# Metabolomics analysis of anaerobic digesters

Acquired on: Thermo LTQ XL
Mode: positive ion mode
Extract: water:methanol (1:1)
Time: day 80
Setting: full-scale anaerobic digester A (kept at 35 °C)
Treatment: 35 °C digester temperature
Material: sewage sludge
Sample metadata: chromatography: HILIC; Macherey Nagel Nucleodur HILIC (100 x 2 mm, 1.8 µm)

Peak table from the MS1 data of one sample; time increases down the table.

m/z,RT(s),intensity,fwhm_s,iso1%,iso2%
530.981,648,2.5e4,24,-,-
330.062,648,2.2e4,9,-,-
104.976,649,1.0e5,17,-,-
106.996,649,6.9e4,14,-,-
761.018,649,3.9e4,17,-,-
165.016,649,2.2e4,7,-,-
283.048,649,1.9e4,12,-,-
311.095,649,1.7e4,4,-,-
346.052,650,4.0e4,11,-,-
353.005,650,2.7e4,21,-,-
80.948,651,9.9e4,25,-,-
269.013,651,3.1e4,9,-,-
374.962,651,2.4e4,38,-,-
165.018,651,1.7e4,4,-,-
269.012,652,4.3e4,18,-,-
187.012,652,2.5e4,11,-,-
371.080,652,2.3e4,12,-,-
99.360,652,1.3e4,15,-,-
244.954,653,1.2e5,5,-,-
268.994,653,1.1e5,5,-,-
186.988,653,8.5e4,9,-,-
187.002,653,7.6e4,9,-,-
269.008,653,4.9e4,8,-,-
292.959,653,4.7e4,16,-,-
82.945,653,3.2e4,23,-,-
105.008,654,6.0e4,6,-,-
516.010,654,5.9e4,18,-,-
166.017,654,5.3e4,11,-,-
186.921,654,4.1e4,37,-,-
326.067,654,3.5e4,13,-,-
507.328,654,2.6e4,7,-,-
186.971,654,2.5e4,5,-,-
658.091,654,2.4e4,30,-,-
269.126,654,2.0e4,37,-,-
369.014,655,3.7e4,6,-,-
490.962,655,2.6e4,29,-,-
414.076,655,2.5e4,7,-,-
164.029,655,2.1e4,21,-,-
194.590,655,1.5e4,10,-,-
140.068,656,6.5e4,7,-,-
284.073,656,2.4e4,12,-,-
435.008,656,2.3e4,5,-,-
156.042,656,1.7e4,6,-,-
410.930,657,5.6e4,10,-,-
492.932,657,5.2e4,7,-,-
326.957,657,4.6e4,23,-,-
574.935,657,2.4e4,8,-,-
164.920,658,2.4e5,11,-,-
246.923,659,1.5e5,12,-,-
328.926,659,1.2e5,12,-,-
331.081,659,5.3e4,17,-,-
183.965,659,1.7e4,5,-,-
105.117,659,1.4e4,9,-,-
142.938,660,2.6e5,14,-,-
105.001,660,3.3e4,38,-,-
106.045,660,1.6e4,11,-,-
428.045,660,1.4e4,14,-,-
186.991,661,1.2e5,8,-,-
332.073,661,4.4e4,38,-,-
82.945,661,4.0e4,15,-,-
187.006,661,2.9e4,8,-,-
597.172,661,2.7e4,35,-,-
353.005,661,2.6e4,6,-,-
277.061,661,2.3e4,10,-,-
104.978,662,2.6e4,6,-,-
204.967,662,2.6e4,31,-,-
105.007,662,2.0e4,5,-,-
222.879,662,9.7e3,6,-,-
325.073,663,3.8e4,12,-,-
128.954,663,2.4e4,7,-,-
263.084,663,1.8e4,6,-,-
244.954,664,9.1e4,31,-,-
226.988,664,5.3e4,58,-,-
246.951,664,3.9e4,52,-,-
391.103,664,3.1e4,24,-,-
508.989,664,2.5e4,33,-,-
203.972,664,1.3e4,6,-,-
299.043,664,1.2e4,6,-,-
258.131,665,2.6e4,10,-,-
350.995,665,2.2e4,9,-,-
88.075,666,4.6e4,18,-,-
186.977,666,2.2e4,10,-,-
325.072,667,4.1e4,10,-,-
410.956,667,1.2e4,8,-,-
344.984,668,8.9e4,68,-,-
64.030,668,3.5e4,23,-,-
106.996,668,3.3e4,14,-,-
219.017,668,1.1e4,9,-,-
180.894,669,1.9e4,23,-,-
186.982,669,1.9e4,8,-,-
426.987,670,4.7e4,5,-,-
128.953,670,4.1e4,58,-,-
104.976,670,3.7e4,10,-,-
165.113,670,3.4e4,11,-,-
311.094,670,1.6e4,7,-,-
187.031,670,1.4e4,11,-,-
494.083,670,1.3e5,46,17,-
450.648,670,6.6e4,30,-,-
308.102,670,6.0e4,5,-,-
463.625,670,4.4e4,7,50,-
483.622,670,4.1e4,17,-,-
74.096,670,3.4e4,11,-,-
268.101,670,2.0e4,7,-,-
173.788,670,1.9e4,42,-,-
186.973,670,1.8e4,9,-,-
194.590,670,1.4e4,14,-,-
99.360,670,1.4e4,6,-,-
452.635,671,5.7e4,31,-,-
576.086,671,4.4e4,13,-,-
615.183,671,3.7e4,24,-,-
408.959,671,3.5e4,11,-,-
121.974,671,2.2e4,33,-,-
93.809,671,1.6e4,24,-,-
331.081,673,6.8e4,34,-,-
62.981,673,3.3e4,31,-,-
330.061,673,2.5e4,18,-,-
123.092,673,2.0e4,16,-,-
371.079,675,2.6e4,17,-,-
106.971,675,2.4e4,41,-,-
524.622,675,2.0e4,15,-,-
186.999,676,1.1e5,20,-,-
366.975,676,1.1e5,70,-,-
186.992,676,8.0e4,17,-,-
186.999,676,5.9e4,13,-,-
325.072,676,4.7e4,6,-,-
268.993,676,4.4e4,17,-,-
453.634,676,1.4e4,23,-,-
412.080,677,2.8e5,30,-,-
390.099,677,2.5e5,34,-,-
80.948,677,1.4e5,29,-,-
262.981,677,1.0e5,89,-,-
286.970,677,3.1e4,24,-,-
414.077,677,2.4e4,14,-,-
535.085,677,2.1e4,10,-,-
105.007,677,4.2e4,9,-,-
277.061,677,2.6e4,32,-,-
386.073,677,1.9e4,13,-,-
464.625,677,1.9e4,17,-,-
104.990,678,1.7e5,15,-,-
311.094,678,1.8e4,11,-,-
287.116,679,1.2e5,22,-,-
451.150,679,3.4e4,18,-,-
453.136,679,3.3e4,17,-,-
453.082,679,2.6e4,10,-,-
434.010,679,1.9e4,10,-,-
170.128,679,1.3e4,17,-,-
472.611,679,1.1e4,6,-,-
105.007,680,4.0e4,4,-,-
165.113,680,3.1e4,4,-,-
240.109,680,2.4e4,14,-,-
491.609,680,1.9e4,14,-,-
444.128,680,1.8e4,5,-,-
187.004,680,1.7e4,8,-,-
443.628,680,1.6e4,6,-,-
471.611,680,1.6e4,17,-,-
187.032,680,1.5e4,14,-,-
268.984,680,1.4e4,7,-,-
164.029,680,1.3e4,7,-,-
106.086,681,1.6e4,8,-,-
164.106,681,1.2e4,10,-,-
451.648,682,1.8e4,10,-,-
165.113,683,5.6e4,8,-,-
325.072,683,5.1e4,4,-,-
285.975,683,2.8e4,34,-,-
375.250,683,2.8e4,27,-,-
392.095,683,2.1e4,9,-,-
105.042,684,3.6e5,23,-,-
413.085,684,3.5e4,7,-,-
311.095,684,2.1e4,11,-,-
186.958,684,1.3e4,20,-,-
594.203,684,4.1e4,40,-,-
308.087,684,3.3e4,26,-,-
460.621,684,2.0e4,18,-,-
99.360,684,1.5e4,16,-,-
580.257,685,2.1e4,10,-,-
178.924,685,1.4e4,4,-,-
165.010,685,1.2e4,5,-,-
166.016,686,2.9e4,11,-,-
510.056,686,1.9e4,15,-,-
539.255,686,1.9e4,7,-,-
448.979,687,5.2e4,13,-,-
81.987,687,3.6e4,15,-,-
428.057,687,2.9e4,14,-,-
406.072,688,4.0e4,56,-,-
204.967,688,3.6e4,37,-,-
260.927,688,2.7e4,8,-,-
203.972,688,2.4e4,41,-,-
242.961,688,1.7e4,18,-,-
382.028,688,1.2e4,5,-,-
452.117,688,1.1e4,7,-,-
201.026,689,1.6e4,7,-,-
158.012,689,1.0e4,11,-,-
346.051,690,7.5e4,53,-,-
325.072,690,6.9e4,11,-,-
595.197,690,2.7e4,45,-,-
330.063,690,1.6e4,23,-,-
128.954,691,2.3e4,13,-,-
610.178,691,1.3e4,15,-,-
348.048,691,1.0e4,7,-,-
284.972,691,3.3e5,62,-,-
64.023,691,1.7e4,13,-,-
453.135,691,1.3e4,7,-,-
262.925,692,1.6e4,11,-,-
241.101,692,1.3e4,8,-,-
220.941,693,1.7e4,41,-,-
82.944,694,2.2e4,9,-,-
156.042,694,1.9e4,51,-,-
180.894,694,1.6e4,6,-,-
79.990,694,1.2e4,4,-,-
164.948,694,8.0e3,4,-,-
308.089,695,5.3e4,13,-,-
105.007,696,1.9e4,8,-,-
570.336,696,1.5e4,7,-,-
153.063,696,8.3e3,11,-,-
80.947,697,1.1e5,28,-,-
326.068,697,5.6e4,34,-,-
81.987,697,5.3e4,9,-,-
479.275,697,2.4e4,4,-,-
194.588,697,1.1e4,36,-,-
508.990,697,1.1e4,8,-,-
268.103,698,2.7e4,16,-,-
62.981,698,2.6e4,14,-,-
148.060,698,1.4e4,11,-,-
310.099,698,3.1e4,15,-,-
382.948,698,1.7e4,28,-,-
428.054,700,3.3e4,12,-,-
186.991,700,2.9e4,11,-,-
144.927,700,1.6e4,24,-,-
326.957,700,1.2e4,6,-,-
96.921,701,4.8e4,43,-,-
308.101,701,4.3e4,5,-,-
164.106,701,1.9e4,13,-,-
368.051,702,1.6e4,4,-,-
180.987,704,6.8e4,31,-,-
325.072,705,8.6e4,18,-,-
165.109,705,4.5e4,26,-,-
286.106,705,3.0e4,34,-,-
308.085,705,2.8e4,3,-,-
158.912,705,1.2e4,21,-,-
62.981,705,1.0e4,9,-,-
106.996,705,1.0e4,4,-,-
567.330,705,1.3e4,9,-,-
199.180,706,1.4e4,8,-,-
122.945,706,1.3e4,35,-,-
76.503,706,1.2e4,19,-,-
464.306,706,1.1e4,6,-,-
345.987,706,8.5e3,10,-,-
186.991,707,1.5e4,16,-,-
279.158,707,1.2e4,26,-,-
178.924,707,1.1e4,14,-,-
233.035,708,2.9e4,13,-,-
82.945,708,1.9e4,22,-,-
195.079,709,2.4e5,13,6,-
217.061,709,1.0e5,14,-,-
239.043,709,4.0e4,11,-,-
212.106,709,3.1e4,11,-,-
426.989,709,1.4e4,7,-,-
121.974,709,1.4e4,34,-,-
151.096,709,1.2e4,13,-,-
300.946,710,4.2e4,38,-,-
286.122,710,3.5e4,11,-,-
255.017,710,1.6e4,10,-,-
222.152,710,1.5e4,21,-,-
308.103,711,3.4e4,19,-,-
81.987,712,5.2e4,26,-,-
61.047,712,1.1e4,12,-,-
286.107,713,3.8e4,39,-,-
212.106,713,2.4e4,18,-,-
286.254,713,9.7e3,34,-,-
88.075,713,7.6e4,37,-,-
366.054,713,3.0e4,26,-,-
382.949,713,1.3e4,14,-,-
442.961,713,7.9e3,6,-,-
288.116,714,2.3e4,14,-,-
144.927,714,1.7e4,19,-,-
166.016,714,1.2e4,12,-,-
347.055,715,1.1e4,7,-,-
218.943,716,9.3e4,47,-,-
428.055,716,2.4e4,20,-,-
311.095,716,1.6e4,24,-,-
260.044,716,1.2e4,5,-,-
234.917,716,9.8e3,8,-,-
342.931,716,7.7e3,4,-,-
64.017,717,3.3e4,4,-,-
78.955,717,1.5e4,34,-,-
64.018,717,1.3e4,10,-,-
263.985,717,9.5e3,6,-,-
80.948,718,5.2e4,16,-,-
324.062,718,9.9e3,6,-,-
268.097,719,3.4e4,34,-,-
138.938,720,3.4e4,34,-,-
308.106,720,1.7e4,20,-,-
611.171,720,1.4e4,14,-,-
331.081,720,2.1e4,8,-,-
201.026,720,1.5e4,32,-,-
551.354,720,1.2e4,8,-,-
114.091,720,1.2e4,33,-,-
286.127,720,1.2e4,11,-,-
458.347,720,1.2e4,7,-,-
596.201,720,1.0e4,11,-,-
384.026,720,1.0e4,5,-,-
360.958,721,3.1e4,46,-,-
286.129,721,1.8e4,5,-,-
98.918,721,1.5e4,11,-,-
324.060,721,1.5e4,14,-,-
104.997,721,1.5e4,19,-,-
62.981,721,1.4e4,5,-,-
305.157,721,9.9e3,10,-,-
402.046,721,9.4e3,12,-,-
158.912,721,9.0e3,10,-,-
326.067,722,6.2e4,20,21,-
76.075,722,1.5e4,18,-,-
391.284,722,1.3e4,19,-,-
186.991,722,8.5e3,4,-,-
136.940,723,3.5e5,55,-,-
105.995,724,2.2e4,14,-,-
286.101,724,1.4e4,6,-,-
286.120,725,4.6e4,57,-,-
104.976,726,1.0e4,22,-,-
609.175,727,5.9e4,43,26,-
268.103,727,3.3e4,42,-,-
194.585,727,1.1e4,40,-,-
324.076,728,2.1e4,31,-,-
451.646,728,1.8e4,26,49,-
62.981,728,1.1e4,5,-,-
286.183,728,7.6e3,7,-,-
81.987,728,6.2e4,97,-,-
265.111,728,1.4e4,12,-,-
286.096,728,1.2e4,6,-,-
217.104,728,8.8e3,8,-,-
165.113,729,6.4e4,19,-,-
286.098,729,1.6e4,30,-,-
136.941,729,1.2e4,7,-,-
414.321,729,1.1e4,11,-,-
240.015,729,8.1e3,9,-,-
308.101,731,4.9e4,12,-,-
595.196,731,2.4e4,29,-,-
101.070,731,2.2e4,32,-,-
375.250,731,1.3e4,66,-,-
151.096,731,1.1e4,16,-,-
114.091,731,9.1e3,4,-,-
124.095,731,8.7e3,11,-,-
458.635,732,3.8e4,38,61,-
382.028,732,3.1e4,33,-,-
451.149,732,3.1e4,9,-,-
471.352,732,1.5e4,11,-,-
601.688,732,1.2e4,10,-,-
243.287,732,1.1e4,13,-,-
122.945,732,9.3e3,19,-,-
327.070,732,9.1e3,13,-,-
593.201,733,1.8e5,38,-,-
146.019,733,2.8e4,3,-,-
308.104,733,2.4e4,19,-,-
246.206,733,1.4e4,7,-,-
144.927,733,1.2e4,8,-,-
131.162,733,9.5e3,11,-,-
551.355,733,8.1e3,10,-,-
611.172,734,2.0e4,12,-,-
289.113,734,1.8e4,47,-,-
345.165,734,7.6e3,7,-,-
82.026,735,2.5e4,30,-,-
594.203,736,3.7e4,35,-,-
310.099,736,2.0e4,12,-,-
368.051,736,1.9e4,35,-,-
435.252,736,1.0e4,11,-,-
165.109,736,5.9e4,27,-,-
593.703,736,1.6e4,17,-,-
123.091,737,1.1e5,20,-,-
261.088,737,2.4e4,12,-,-
288.118,737,2.3e4,12,-,-
386.072,737,1.9e4,32,-,-
370.295,737,1.3e4,27,-,-
158.912,737,1.0e4,12,-,-
146.094,738,1.4e4,12,-,-
305.157,738,1.0e4,15,-,-
112.895,739,1.6e4,40,-,-
65.012,739,8.1e3,9,-,-
697.522,740,2.8e4,8,-,-
80.993,740,1.6e4,29,-,-
286.129,740,1.2e4,8,-,-
62.981,740,8.1e3,12,-,-
450.648,741,6.4e4,43,38,-
286.107,741,3.2e4,8,-,-
289.109,741,1.4e4,5,-,-
269.100,741,1.4e4,22,-,-
326.067,742,7.5e4,19,-,-
346.163,742,2.4e4,24,-,-
277.061,742,1.1e4,6,-,-
164.171,742,9.1e3,11,-,-
165.109,743,7.0e4,5,-,-
80.947,743,3.2e4,9,-,-
288.117,743,2.7e4,34,-,-
459.634,743,1.7e4,12,-,-
331.079,744,1.1e4,7,-,-
508.331,744,1.1e4,7,-,-
344.166,744,3.2e5,46,-,-
288.110,744,1.6e5,121,-,-
181.028,744,5.9e4,35,-,-
286.121,744,3.9e4,40,-,-
268.097,744,3.1e4,19,-,-
